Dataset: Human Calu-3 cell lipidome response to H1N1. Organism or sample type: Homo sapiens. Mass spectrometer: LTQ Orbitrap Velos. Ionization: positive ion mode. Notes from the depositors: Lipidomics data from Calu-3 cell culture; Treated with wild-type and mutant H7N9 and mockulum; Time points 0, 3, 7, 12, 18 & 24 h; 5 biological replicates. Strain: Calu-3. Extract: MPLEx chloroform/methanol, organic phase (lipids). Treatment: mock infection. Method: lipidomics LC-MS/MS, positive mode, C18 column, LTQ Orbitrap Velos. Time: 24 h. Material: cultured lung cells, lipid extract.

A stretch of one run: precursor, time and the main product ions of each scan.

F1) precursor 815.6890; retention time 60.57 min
minor, 5-20%	186.1147 756.6713
major, 20-50%	184.9422 797.7076
dominant, above 50% of base peak	183.9705

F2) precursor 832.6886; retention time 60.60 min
trace, below 5%	355.0273 473.7791 503.2621 507.2305 530.4410 531.9486 568.6056 588.6725 745.6343 798.0648
minor, 5-20%	361.4431 387.3274 392.4800 647.7280 773.6208 774.8729 803.2334 823.6002
major, 20-50%	184.1038 814.6890
dominant, above 50% of base peak	446.4269 472.4677

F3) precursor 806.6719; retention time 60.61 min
minor, 5-20%	184.0344 264.2960 278.2451 458.5243 490.1764 495.5934 512.4633 519.0601 564.6005 609.6564 624.3535 644.7393 749.7491 788.8705
major, 20-50%	492.5085 511.1296 628.7576 708.4666 747.5994 763.3948 786.6959
dominant, above 50% of base peak	626.8140

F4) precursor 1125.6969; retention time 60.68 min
trace, below 5%	547.5839 774.7053 785.5492 838.7213 843.6007 1012.3619 1013.6108 1021.0835 1069.6300 1081.7134 1107.4889 1108.5149
major, 20-50%	899.5520 1067.7697
dominant, above 50% of base peak	955.6285 1011.6141

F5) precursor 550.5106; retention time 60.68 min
minor, 5-20%	97.0092 98.0878 98.1042 107.1096 108.9817 130.0001 138.1610 142.8616 146.1167 233.1632 389.7920 407.1702 534.1533
major, 20-50%	119.9712 150.0637 339.9780 370.4344 417.0115
dominant, above 50% of base peak	107.0492 108.0520 149.0595 184.0735

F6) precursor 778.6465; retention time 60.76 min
trace, below 5%	95.0857 121.1011 124.9997 135.1169 145.9977 146.9820 307.2996 414.2737 467.2520
minor, 5-20%	120.9662 187.0812 615.5709 637.5521 654.6080 735.5289
major, 20-50%	164.0083 185.0768 186.0775
dominant, above 50% of base peak	184.0732

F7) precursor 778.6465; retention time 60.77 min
trace, below 5%	184.9781 266.2612 414.2718 467.3258 479.4049 632.6006 678.9139 680.3916 719.3621 761.2943
minor, 5-20%	184.0641 186.8148 387.4482 462.3994 495.7451 637.7554 652.8022 653.6284 655.6284 760.6202
major, 20-50%	654.7704
dominant, above 50% of base peak	735.5730

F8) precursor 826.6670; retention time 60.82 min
trace, below 5%	185.9999 462.3282 559.6682 591.5170 641.6400 686.7264 797.1013 817.5806 818.3231
minor, 5-20%	185.0028 767.6462
dominant, above 50% of base peak	184.0074 685.6792

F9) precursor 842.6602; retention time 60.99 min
trace, below 5%	423.2962 476.4140 501.3350 505.3857 508.2377 578.5867 754.5673 787.9275
minor, 5-20%	465.2687 492.4236 531.2092 557.4091 659.8069 718.6069 723.6079 744.7617 783.4520 807.1040 814.6168 824.6146
major, 20-50%	503.2474
dominant, above 50% of base peak	183.9803

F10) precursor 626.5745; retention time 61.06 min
minor, 5-20%	109.1028 181.0852 268.2642 283.2619 286.2728 326.3421 340.3568 359.9719 360.9695 447.8125 513.3798 562.8828 563.6500 590.5897
major, 20-50%	278.2840 304.9471
dominant, above 50% of base peak	264.2680 608.5970 626.5735

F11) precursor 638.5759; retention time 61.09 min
dominant, above 50% of base peak	283.2631 311.2945

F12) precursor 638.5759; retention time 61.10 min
trace, below 5%	578.9343 582.2517
minor, 5-20%	620.6075
dominant, above 50% of base peak	283.1830 311.2567

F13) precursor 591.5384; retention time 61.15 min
minor, 5-20%	551.7651
major, 20-50%	127.1637 195.1888 217.2298 221.1216 233.0196 239.2055 261.2519 291.3101 401.2061 429.3735 478.7976 561.4362 572.0914 586.3700
dominant, above 50% of base peak	197.1349 251.1926 252.2104 279.2832 517.5017 535.2890 575.0878

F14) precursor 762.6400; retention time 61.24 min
trace, below 5%	185.1511 198.0459 291.2225 294.9577 367.9064 421.2489 456.0060 491.2734 524.6188 551.5242 636.6085 727.5433 730.2283 744.3367
minor, 5-20%	294.3475 617.7359 639.7572 706.2513
dominant, above 50% of base peak	184.0962

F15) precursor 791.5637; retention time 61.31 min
minor, 5-20%	267.2524 392.3664 490.3079 506.1177 558.5284 573.9659 606.5992 610.3722 653.6223 665.8605 668.3501 773.1927 787.4421
major, 20-50%	295.2034 487.5274 523.6941 731.6313 748.5792
dominant, above 50% of base peak	184.0444 693.4733

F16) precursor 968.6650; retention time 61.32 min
minor, 5-20%	310.0140 672.7648 852.6604 866.7148 910.0573 911.9451 936.0964 940.6702
major, 20-50%	389.4088 644.8035 684.4231 840.7550 855.2966 906.6909 914.0498 924.0269 926.1354 964.4954
dominant, above 50% of base peak	723.6211 879.8048 932.1954 950.3785

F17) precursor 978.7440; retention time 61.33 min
minor, 5-20%	620.5873 697.6425 699.7103 701.4508 725.6559 775.6249 816.8059 838.7761 840.5111 875.7922 893.7593 942.6885 950.2252 961.7968 967.7286
major, 20-50%	374.4339 794.8280 855.8101 918.7379 960.0762
dominant, above 50% of base peak	796.6682 960.8684

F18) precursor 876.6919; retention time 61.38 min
trace, below 5%	384.1035 552.5164 612.8281 637.4132 681.3523 778.7230
minor, 5-20%	492.4008 564.2083 590.7301 591.7644 615.7657 833.6309
major, 20-50%	693.6732 735.7565 817.6191
dominant, above 50% of base peak	184.0475

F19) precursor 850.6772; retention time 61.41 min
trace, below 5%	564.5438 790.6871 807.6945
minor, 5-20%	791.7235
dominant, above 50% of base peak	184.0081 709.6306

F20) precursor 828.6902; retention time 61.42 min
trace, below 5%	509.4958 590.8713 591.9413 632.9337 659.1317 685.7610 756.8029 775.9124 811.8345
minor, 5-20%	185.0086 186.0532 686.6738 769.5312 785.5042 810.8497
major, 20-50%	687.6935
dominant, above 50% of base peak	183.9978

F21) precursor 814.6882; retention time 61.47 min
trace, below 5%	631.7166 632.7639 633.8444 652.7670 784.8918
minor, 5-20%	185.0255 634.8334 755.6444 796.7483
dominant, above 50% of base peak	184.0320

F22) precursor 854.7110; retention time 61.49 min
trace, below 5%	514.3348 544.4139 647.8038 670.9753 671.6594 674.6614 711.7356 756.6401 767.1187 767.8066 796.5903 813.6493 835.9486
minor, 5-20%	669.6056 794.9694 811.6005 836.7526 837.6296
major, 20-50%	183.9613 713.7543
dominant, above 50% of base peak	795.6012 854.7195

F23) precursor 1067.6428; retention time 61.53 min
trace, below 5%	168.9767 188.9301 190.7752 312.2090 381.1012 977.3729
minor, 5-20%	162.9736 369.2085 390.0360 610.2267 633.5626 694.9810 787.3331 1011.5836
dominant, above 50% of base peak	843.3926 899.4565 955.5171

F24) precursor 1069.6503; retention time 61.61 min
trace, below 5%	956.6071 1014.4584
minor, 5-20%	957.5646 1012.8496
dominant, above 50% of base peak	1013.6233

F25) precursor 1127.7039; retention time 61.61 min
trace, below 5%	390.2803 627.1444 988.3514
minor, 5-20%	494.7689 498.3071 507.0505 549.1956 613.8062 618.7090 846.0521 864.7498 935.5895 1010.9917 1011.6514 1049.3942 1068.8192 1082.7295 1083.3651 1109.0991 1112.3865
major, 20-50%	774.6486
dominant, above 50% of base peak	1069.7346

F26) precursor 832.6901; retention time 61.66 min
minor, 5-20%	185.0459 359.2801 385.2201 387.2852 420.4222 448.3439 518.5255 645.6710 649.6392 691.6271 773.6279 789.5835 803.7683 815.6776 824.1578
major, 20-50%	472.5250 774.6285
dominant, above 50% of base peak	183.9923 446.4677 474.5268 647.6876 814.6989

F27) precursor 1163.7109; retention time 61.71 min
minor, 5-20%	528.2708 550.6960 1090.8203
major, 20-50%	478.1002 507.4320 658.7781 825.5066 858.6083 896.3778 946.6879 953.5983 959.6509 1002.5294 1068.0399 1081.5997 1146.8921
dominant, above 50% of base peak	659.7533 677.6753 1000.9791 1119.0676 1145.5804 1146.2798

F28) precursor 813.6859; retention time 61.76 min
trace, below 5%	631.7990 635.7053 651.7499
minor, 5-20%	632.7378 633.7477 754.6996
major, 20-50%	795.8346
dominant, above 50% of base peak	183.9825

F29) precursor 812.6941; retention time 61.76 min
trace, below 5%	208.0300 264.2806 265.2697 629.6091 725.5900 794.8529
minor, 5-20%	620.7781 630.7018 633.7385 634.6836 648.6265 649.7998
major, 20-50%	184.0205 631.7251 650.7116 753.6168
dominant, above 50% of base peak	632.7028

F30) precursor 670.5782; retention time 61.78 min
trace, below 5%	285.2690 297.3164 328.1332 329.2007 330.2823 358.3362 380.4598 388.3939 413.8825 450.5176 528.6265 595.2838
minor, 5-20%	283.2466 284.3543 311.2922 359.3518 385.3385 492.4392 523.1498 634.7248 653.6184
dominant, above 50% of base peak	652.7070
